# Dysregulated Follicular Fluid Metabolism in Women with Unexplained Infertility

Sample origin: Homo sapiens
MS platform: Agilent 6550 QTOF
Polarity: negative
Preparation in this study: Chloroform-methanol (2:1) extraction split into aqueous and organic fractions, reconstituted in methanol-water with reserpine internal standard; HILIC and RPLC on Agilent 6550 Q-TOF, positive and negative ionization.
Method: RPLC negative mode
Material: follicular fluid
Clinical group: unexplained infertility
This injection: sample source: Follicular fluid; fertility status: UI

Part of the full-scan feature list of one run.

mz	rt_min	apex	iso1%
181.891	19.86	3.3e2	-
194.903	19.87	6.4e2	-
306.933	19.87	6.3e2	-
186.995	19.87	5.2e2	-
256.759	19.87	4.5e2	-
174.995	19.87	3.5e2	-
257.919	19.87	3.0e2	-
210.839	19.89	5.8e2	-
202.913	19.89	4.6e2	-
135.894	19.89	4.4e2	-
196.986	19.89	4.2e2	-
262.985	19.89	3.9e2	-
296.903	19.91	7.8e2	-
312.905	19.91	6.8e2	-
256.232	19.91	3.2e2	-
160.912	19.92	1.1e3	-
178.974	19.92	7.9e2	-
260.778	19.92	5.8e2	-
216.986	19.92	5.6e2	-
216.916	19.92	5.3e2	-
254.983	19.94	4.5e2	-
191.811	19.94	4.1e2	-
268.795	19.96	1.3e3	-
194.924	19.96	9.8e2	-
244.998	19.96	3.0e2	-
264.776	19.99	1.0e3	-
220.980	19.99	5.7e2	-
284.994	19.99	3.5e2	-
256.817	20.01	7.3e2	-
208.981	20.01	5.5e2	-
232.982	20.01	5.2e2	-
200.993	20.01	3.2e2	-
218.923	20.02	7.4e2	-
214.921	20.02	5.7e2	-
276.987	20.02	4.2e2	-
102.952	20.02	2.7e2	-
278.936	20.04	5.2e2	-
310.907	20.06	4.4e2	-
212.884	20.09	5.0e2	-
204.953	20.09	4.7e2	-
